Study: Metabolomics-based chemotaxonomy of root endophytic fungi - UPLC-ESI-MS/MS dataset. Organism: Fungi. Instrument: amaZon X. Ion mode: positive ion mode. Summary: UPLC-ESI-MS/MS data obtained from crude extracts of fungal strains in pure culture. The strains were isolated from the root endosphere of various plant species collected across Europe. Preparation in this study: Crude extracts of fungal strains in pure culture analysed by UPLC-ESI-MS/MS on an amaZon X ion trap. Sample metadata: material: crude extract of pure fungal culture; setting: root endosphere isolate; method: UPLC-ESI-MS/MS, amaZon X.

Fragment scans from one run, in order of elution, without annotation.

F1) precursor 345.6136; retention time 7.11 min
327.143 100
287.151 46
309.151 38
328.161 20
329.145 14
299.183 12
187.173 11
145.175 10
291.082 9
281.201 9
201.160 9
288.124 8
161.107 7
203.034 6
221.123 6
310.091 6
267.141 6
185.095 5

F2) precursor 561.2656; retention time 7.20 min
542.974 100
525.006 85
515.042 80
496.999 43
340.998 40
544.998 27
544.007 25
501.006 22
525.996 20
517.024 19
515.995 18
499.061 17
498.002 13
203.066 9
313.014 8
499.995 7
341.986 6
542.058 6

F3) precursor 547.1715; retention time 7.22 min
275.011 100
273.023 23
528.979 14
276.013 13
217.028 10
461.031 8
503.011 7
497.995 5
257.045 5
274.014 5
528.001 4
462.067 4
469.001 4
529.926 4
470.040 3
498.948 3
229.045 3
516.945 3

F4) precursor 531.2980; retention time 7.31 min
259.034 100
272.984 42
217.016 16
260.053 16
445.073 15
512.986 11
484.980 8
273.987 5
513.980 4
466.991 4
245.000 3
494.960 3
446.016 3
175.085 3
315.021 2
457.039 2
217.987 2

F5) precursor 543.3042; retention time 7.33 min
245.026 100
299.018 89
514.988 35
203.037 31
297.024 29
524.995 24
175.051 19
246.018 15
300.009 12
516.038 12
525.964 9
297.999 6
497.031 6
324.993 4
483.008 4
506.981 3
469.006 3
204.051 3

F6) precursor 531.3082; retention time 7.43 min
259.030 100
273.011 39
512.995 16
260.037 15
217.035 14
445.095 12
485.059 9
273.967 4
514.994 4
514.013 4
467.016 4
445.966 4
495.009 4
443.063 3
271.978 3
315.026 3
245.033 3
285.011 3

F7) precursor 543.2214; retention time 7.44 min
244.989 100
299.020 89
515.010 47
524.007 31
524.986 30
203.017 30
297.001 26
175.052 20
299.977 14
525.974 13
527.016 11
246.023 10
517.034 8
515.923 7
297.970 7
498.969 5
482.992 5
324.958 5

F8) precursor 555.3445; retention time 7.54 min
526.991 100
527.971 30
469.029 18
510.980 13
451.027 12
436.998 11
483.021 10
513.015 9
529.010 6
511.991 6
452.000 5
469.987 4
438.025 4
441.028 4
540.018 4
442.033 3
540.888 3
484.038 2

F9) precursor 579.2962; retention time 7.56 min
561.000 100
542.974 91
560.199 61
497.009 48
515.023 36
543.982 33
499.041 30
219.107 30
314.984 30
533.014 28
562.010 27
258.993 26
324.993 24
498.044 23
524.972 19
501.032 19
534.008 18
354.993 17

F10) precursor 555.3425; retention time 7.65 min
527.003 100
527.984 28
511.023 15
437.033 13
469.047 13
483.037 12
538.004 10
512.021 10
451.036 9
528.962 8
484.054 8
438.022 6
513.011 5
539.108 5
441.020 5
470.032 4
495.077 4
452.031 3

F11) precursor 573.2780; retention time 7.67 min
538.999 100
511.039 74
557.015 40
512.038 21
554.983 18
531.021 12
513.035 11
556.049 10
554.017 8
327.042 7
311.031 6
245.003 5
521.078 4
485.043 4
497.043 4
528.036 4
495.023 4
328.012 3

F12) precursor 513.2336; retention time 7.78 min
469.029 100
494.988 54
470.049 45
485.014 34
457.086 23
495.989 20
467.038 17
441.053 15
471.029 13
486.015 11
442.100 10
468.021 8
486.968 7
480.961 7
458.018 7
439.046 5
497.111 4
493.181 4

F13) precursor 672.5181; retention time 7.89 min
636.038 100
637.068 50
465.973 46
654.070 24
655.067 18
401.099 17
383.085 11
638.097 10
466.949 10
656.239 6
653.640 4
283.983 4
437.995 4
214.129 4
466.682 4
371.158 3
402.049 3
363.952 3

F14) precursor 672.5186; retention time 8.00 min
636.067 100
654.074 86
465.958 72
655.008 69
637.101 39
401.087 31
656.186 31
652.977 29
466.957 24
243.080 23
638.162 21
383.095 20
637.867 17
382.072 15
560.127 14
655.369 14
537.494 13
402.042 12

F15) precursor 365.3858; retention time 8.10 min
347.182 100
329.205 69
197.086 63
215.085 42
223.058 27
311.135 21
241.067 18
319.199 16
348.191 12
293.148 7
141.037 6
179.123 6
187.179 5
189.156 5
219.166 5
213.112 4
211.073 4
221.002 4

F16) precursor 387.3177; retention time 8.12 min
341.162 100
237.042 30
342.171 27
369.119 9
370.167 6
274.982 4
368.161 3
238.054 3
317.264 2
371.132 2
371.891 2
271.082 2
264.209 2

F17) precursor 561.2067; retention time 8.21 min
542.992 100
499.042 53
497.002 45
544.003 33
524.977 32
481.033 27
500.037 22
514.994 20
541.955 15
272.983 14
498.035 14
482.022 13
525.987 9
475.100 8
544.984 8
501.066 8
487.056 8
516.068 8

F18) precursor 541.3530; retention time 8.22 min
498.994 100
512.988 96
522.975 50
514.004 33
499.995 29
485.019 29
523.976 14
525.935 13
497.970 11
496.973 7
486.061 7
444.126 6
500.957 6
524.999 6
471.008 4
469.005 4
526.933 3
515.019 3

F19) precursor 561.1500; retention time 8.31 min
542.992 100
499.039 46
497.011 43
524.988 31
544.020 27
481.031 26
515.015 21
498.017 18
500.039 17
541.001 15
526.029 14
482.074 12
542.012 10
273.038 10
544.995 9
471.103 8
245.073 6
487.041 6

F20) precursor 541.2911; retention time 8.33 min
522.981 100
523.973 32
499.002 19
512.996 15
497.015 11
524.956 9
485.033 5
500.001 5
513.963 4
497.991 3
522.064 2
486.020 2
495.017 2

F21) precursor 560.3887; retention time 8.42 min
531.010 100
513.006 31
531.995 28
219.023 13
540.989 11
515.051 10
533.083 9
489.005 8
486.995 7
313.016 6
513.997 6
542.961 4
541.932 4
516.101 3
471.023 3
514.143 2
517.018 2
353.036 2

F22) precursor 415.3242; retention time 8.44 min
119.130 100
295.035 32
277.020 18
397.172 17
133.082 12
127.046 9
279.107 5
398.097 4
151.055 4
247.039 4
259.008 4
115.118 4
246.832 4
117.144 4
251.108 3
217.081 2
296.018 2
145.071 2

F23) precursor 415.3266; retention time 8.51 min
119.105 100
295.055 37
397.119 21
277.084 16
120.135 11
133.080 7
247.020 5
127.010 5
279.044 4
134.113 4
278.149 4
398.140 3
115.090 3
371.178 3
295.976 3
145.081 3
258.987 2
151.050 2

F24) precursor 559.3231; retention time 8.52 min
530.989 100
542.982 40
513.003 37
531.985 31
514.012 19
499.026 19
496.952 19
514.994 17
540.961 16
527.035 15
481.030 14
219.093 12
313.038 9
524.947 9
487.088 9
542.005 9
488.991 8
539.975 8

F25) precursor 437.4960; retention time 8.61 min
421.208 100
283.168 69
403.237 37
393.238 36
417.200 33
285.185 27
418.207 21
419.204 18
295.119 17
281.147 16
279.155 15
311.175 15
365.201 14
261.162 11
267.138 10
284.170 9
309.167 8
280.155 8

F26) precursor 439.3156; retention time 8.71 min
421.221 100
283.145 24
422.256 24
285.179 23
403.194 19
393.206 18
284.134 12
365.197 10
423.187 7
420.209 6
404.179 6
286.176 5
227.163 5
229.104 5
295.057 5
419.263 5
311.152 4
394.253 4

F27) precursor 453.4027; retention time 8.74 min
435.200 100
437.188 28
434.148 28
417.209 27
340.164 26
402.204 21
436.201 17
281.087 13
418.203 13
407.219 13
339.139 10
279.199 10
408.132 9
379.167 8
313.054 7
323.087 7
406.159 6
425.075 6

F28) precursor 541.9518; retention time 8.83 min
524.998 100
524.050 64
523.083 32
525.987 24
508.027 10
508.998 5
499.015 4
513.013 3
494.965 3
493.004 2
468.036 2

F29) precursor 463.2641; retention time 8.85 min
259.021 100
271.015 34
260.025 13
272.010 5
261.090 4

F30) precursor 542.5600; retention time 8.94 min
524.991 100
524.026 76
525.963 32
523.021 32
507.928 9
512.994 6
498.985 5
508.999 4
506.981 3
526.933 2
